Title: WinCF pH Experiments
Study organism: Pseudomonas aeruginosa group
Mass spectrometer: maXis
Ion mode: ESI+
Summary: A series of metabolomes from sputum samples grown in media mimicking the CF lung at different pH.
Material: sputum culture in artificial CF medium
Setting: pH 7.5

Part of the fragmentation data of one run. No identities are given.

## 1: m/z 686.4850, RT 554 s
77.9639 (7) 123.0981 (7)
184.0746 (15) 205.1089 (7)
233.0797 (11) 251.0903 (46)
252.0916 (9) 254.1315 (7)
262.1444 (10) 269.0991 (100)
270.1061 (9) 305.2042 (7)
307.1514 (16) 308.1495 (26)
309.1533 (7) 325.1642 (17)
326.1604 (12) 346.2382 (7)
381.2216 (9) 481.4497 (6)
545.0991 (8) 549.4796 (14)

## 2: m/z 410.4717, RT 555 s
107.0870 (14) 118.0830 (9)
129.0648 (10) 138.1298 (9)
150.1408 (13) 163.1422 (8)
176.1500 (9) 184.0709 (9)
184.1025 (13) 185.0747 (11)
213.2359 (10) 214.2501 (16)
242.2774 (11) 264.2733 (21)
293.2334 (10) 317.2443 (10)
323.3168 (11) 352.3528 (8)
408.3495 (16) 408.3946 (9)
408.4427 (11) 410.4736 (100)

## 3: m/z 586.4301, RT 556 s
109.8902 (16) 113.1353 (16)
139.0773 (18) 149.1291 (15)
161.0581 (33) 163.0746 (27)
165.0556 (24) 181.0483 (48)
193.0464 (56) 207.0668 (28)
211.0593 (55) 213.0742 (100)
225.0726 (43) 235.0634 (24)
249.1051 (21) 253.0721 (58)
263.1299 (15) 267.1207 (16)
269.1415 (19) 285.1353 (37)
545.3619 (18) 583.5936 (17)

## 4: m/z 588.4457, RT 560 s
131.0825 (7) 149.0591 (10)
167.0660 (12) 189.0959 (6)
191.0664 (6) 193.0483 (23)
194.0512 (9) 195.0663 (22)
211.0613 (23) 212.0614 (7)
212.7920 (6) 213.0744 (100)
214.0822 (10) 223.1333 (9)
229.0745 (15) 271.1419 (10)
291.2285 (11) 310.1396 (7)
398.3975 (6) 545.3579 (13)
569.4664 (6) 586.3827 (6)

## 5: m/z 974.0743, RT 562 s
184.0759 (8) 259.1599 (5)
302.1337 (6) 310.2135 (5)
363.1556 (5) 419.2769 (5)
435.3346 (5) 441.3038 (7)
458.3896 (6) 462.2151 (5)
476.2374 (7) 492.4032 (5)
494.4564 (5) 494.5664 (100)
494.6713 (6) 495.5700 (33)
496.5651 (13) 497.1431 (5)
510.5826 (6) 602.4297 (5)
631.6234 (5) 739.5848 (6)

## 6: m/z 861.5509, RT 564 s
184.0724 (100) 226.1336 (11)
264.2657 (17) 330.2378 (10)
415.1769 (15) 415.2500 (10)
443.9661 (12) 472.2403 (21)
482.5333 (15) 494.5704 (33)
495.5693 (15) 510.5605 (21)
520.5165 (15) 522.5938 (16)
527.2974 (14) 581.2395 (26)
610.3934 (11) 638.3010 (11)
675.4981 (11) 683.5677 (16)
800.5483 (10) 845.6287 (12)

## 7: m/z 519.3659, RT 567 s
109.0997 (5) 121.1110 (5)
151.1189 (5) 155.0887 (5)
175.1460 (6) 181.0518 (5)
208.0858 (5) 228.2305 (5)
287.1547 (6) 291.2315 (5)
295.1143 (6) 333.2858 (7)
348.1861 (5) 382.3305 (5)
407.2404 (40) 407.3081 (7)
408.2408 (32) 473.3921 (5)
480.5121 (6) 516.4596 (5)
517.3002 (7) 519.3670 (100)

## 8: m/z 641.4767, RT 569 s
64.9759 (13) 116.0894 (13)
140.1396 (13) 181.0484 (41)
182.0883 (14) 191.0669 (21)
209.0798 (33) 223.1398 (16)
227.1216 (14) 235.0631 (15)
252.0922 (16) 253.0710 (100)
257.0367 (14) 286.3143 (28)
305.2031 (15) 307.1973 (14)
329.3756 (16) 349.2416 (16)
375.3252 (14) 432.2712 (13)
447.3072 (17) 639.2794 (20)

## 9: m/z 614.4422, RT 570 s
138.0531 (13) 177.1147 (18)
193.2050 (13) 197.0815 (13)
205.1349 (11) 207.1155 (11)
210.1303 (15) 212.1348 (15)
215.1944 (16) 219.1108 (19)
263.1598 (13) 267.1573 (12)
277.1342 (11) 283.0575 (11)
304.2626 (14) 339.3200 (12)
351.2989 (11) 390.1844 (14)
390.3925 (11) 502.3129 (45)
503.3125 (16) 614.4426 (100)

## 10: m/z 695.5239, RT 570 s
161.0924 (9) 173.1528 (8)
184.0730 (37) 224.0969 (9)
251.0961 (15) 256.1352 (20)
256.1630 (8) 274.1381 (17)
282.1018 (10) 292.1534 (8)
302.1396 (25) 320.1506 (100)
321.1533 (37) 338.1650 (17)
341.3076 (9) 376.2063 (15)
394.2189 (18) 432.2670 (11)
510.5583 (13) 521.3610 (8)
679.5418 (10) 692.4537 (12)

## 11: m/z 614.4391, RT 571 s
123.0394 (7) 133.1181 (7)
160.0869 (7) 181.0458 (11)
205.1031 (7) 205.1401 (11)
221.0448 (7) 225.0466 (7)
231.1258 (7) 235.0955 (7)
250.1448 (7) 277.1226 (7)
287.0034 (8) 356.0944 (8)
362.3333 (7) 397.1802 (8)
403.8636 (7) 426.3145 (8)
502.3157 (19) 503.3368 (14)
511.5927 (7) 614.4399 (100)

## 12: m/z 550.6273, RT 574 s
120.0761 (12) 122.0775 (12)
137.0871 (9) 184.0723 (12)
197.1363 (11) 203.0268 (13)
254.2805 (14) 264.2679 (11)
268.2977 (13) 270.9677 (11)
282.3142 (14) 350.2993 (10)
353.2820 (10) 363.1702 (19)
364.1814 (12) 414.3564 (10)
497.2812 (15) 498.2901 (10)
505.3073 (10) 510.5720 (12)
548.5997 (11) 550.6252 (100)
